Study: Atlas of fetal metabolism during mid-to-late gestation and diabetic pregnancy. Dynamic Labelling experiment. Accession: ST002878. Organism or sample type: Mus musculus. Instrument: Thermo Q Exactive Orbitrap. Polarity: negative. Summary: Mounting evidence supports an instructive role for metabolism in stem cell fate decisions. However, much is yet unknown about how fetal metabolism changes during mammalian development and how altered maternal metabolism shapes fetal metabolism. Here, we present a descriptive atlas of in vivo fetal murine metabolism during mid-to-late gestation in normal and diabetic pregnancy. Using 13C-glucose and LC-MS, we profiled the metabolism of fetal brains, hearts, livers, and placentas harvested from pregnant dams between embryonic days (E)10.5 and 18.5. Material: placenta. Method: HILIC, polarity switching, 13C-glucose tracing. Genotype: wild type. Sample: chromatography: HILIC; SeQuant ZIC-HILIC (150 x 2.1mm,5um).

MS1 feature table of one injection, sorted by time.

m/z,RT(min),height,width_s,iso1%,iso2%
105.0541,0.26,8.7e3,74,-,-
907.8004,0.38,8.6e3,47,-,-
633.7918,0.38,8.4e3,27,-,-
686.7727,0.43,1.0e4,54,-,-
293.8973,0.49,9.4e3,61,-,-
141.0540,0.49,7.9e3,71,-,-
193.0489,0.49,6.9e3,17,-,-
404.8701,0.55,9.7e3,54,-,-
620.7797,0.60,1.3e4,50,-,-
567.7980,0.60,1.1e4,40,-,-
108.0438,0.60,7.6e3,30,-,-
109.9843,0.66,9.4e3,64,-,-
94.9821,0.66,8.7e3,23,-,-
532.9368,0.66,8.7e3,47,-,-
858.7087,0.66,6.9e3,17,-,-
108.0200,0.71,9.1e3,23,-,-
210.1120,0.71,8.6e3,64,-,-
125.0591,0.71,7.8e3,74,-,-
359.8686,0.77,8.6e3,43,-,-
726.7435,0.77,8.3e3,37,-,-
780.2934,0.77,7.6e3,27,-,-
166.0642,0.77,6.6e3,47,-,-
474.8451,0.83,9.6e3,75,-,-
71.0123,0.83,8.3e3,44,-,-
129.9986,0.83,7.2e3,41,-,-
229.0703,0.83,7.2e3,48,-,-
259.1053,0.83,6.9e3,37,-,-
694.7553,0.83,6.3e3,37,-,-
331.8920,0.88,8.7e3,44,-,-
150.0292,0.88,8.0e3,41,-,-
145.0853,0.88,7.1e3,44,-,-
155.0891,0.88,6.9e3,34,-,-
223.1073,0.94,8.7e3,71,-,-
159.1010,0.94,8.2e3,47,-,-
218.0895,0.94,7.4e3,37,-,-
714.7503,0.94,6.5e3,27,-,-
139.0496,1.05,7.5e3,47,-,-
115.0496,1.05,7.5e3,54,-,-
96.0551,1.05,7.2e3,38,-,-
126.0544,1.11,9.0e3,38,-,-
113.0228,1.11,7.2e3,41,-,-
313.1631,1.11,5.9e3,40,-,-
234.1566,1.16,6.5e3,31,-,-
498.8163,1.22,2.7e4,41,-,-
188.0913,1.22,7.4e3,44,-,-
774.7245,1.22,6.8e3,27,-,-
441.8452,1.22,6.4e3,14,-,-
246.8966,1.28,1.5e5,47,-,-
180.9246,1.28,8.4e4,47,-,-
196.0635,1.28,3.5e4,34,-,-
394.8492,1.28,2.3e4,34,-,-
74.9604,1.28,2.0e4,41,-,-
220.9171,1.28,1.3e4,34,-,-
670.7518,1.28,1.1e4,31,-,-
226.0084,1.28,9.4e3,17,-,-
85.9577,1.28,9.1e3,21,-,-
108.0203,1.28,9.0e3,31,-,-
647.8676,1.28,7.8e3,21,-,-
392.8527,1.34,6.7e4,44,-,-
401.8530,1.34,2.0e4,34,-,-
564.7877,1.34,1.9e4,34,-,-
120.9471,1.34,9.3e3,17,-,-
581.8954,1.34,8.7e3,17,-,-
119.9453,1.34,8.2e3,14,-,-
240.8804,1.34,8.1e3,21,-,-
135.0798,1.34,7.5e3,68,-,-
191.9219,1.34,7.5e3,17,-,-
152.0448,1.34,7.1e3,67,-,-
286.8892,1.39,9.8e4,41,-,-
352.8603,1.39,8.1e4,41,-,-
246.0558,1.39,7.4e4,41,-,-
248.8936,1.39,5.3e4,44,-,-
458.8241,1.39,4.9e4,41,-,-
92.9264,1.39,3.2e4,40,-,-
288.8862,1.39,3.0e4,38,-,-
248.0529,1.39,2.9e4,31,-,-
295.8892,1.39,2.9e4,44,-,-
354.8571,1.39,2.7e4,34,-,-
83.9607,1.39,2.4e4,34,-,-
118.9500,1.39,2.1e4,38,-,-
94.9235,1.39,2.0e4,27,-,-
335.8818,1.39,1.8e4,41,-,-
227.0553,1.39,1.6e4,31,-,-
460.8211,1.39,1.5e4,38,-,-
158.9426,1.39,1.3e4,31,-,-
776.7161,1.39,1.3e4,38,-,-
297.8862,1.39,1.1e4,34,-,-
229.9175,1.39,9.8e3,31,-,-
816.7080,1.39,9.0e3,34,-,-
99.9555,1.39,8.7e3,21,-,-
125.8986,1.39,8.0e3,44,-,-
377.1403,1.39,7.4e3,54,-,-
306.8519,1.39,7.1e3,17,-,-
329.9756,1.45,1.5e4,31,-,-
435.9390,1.45,1.2e4,31,-,-
304.8546,1.45,1.1e4,21,-,-
475.9313,1.45,1.1e4,27,-,-
858.5182,1.62,1.7e5,13,-,-
790.5349,1.68,2.1e5,9,-,-
766.5366,1.68,1.9e5,12,-,-
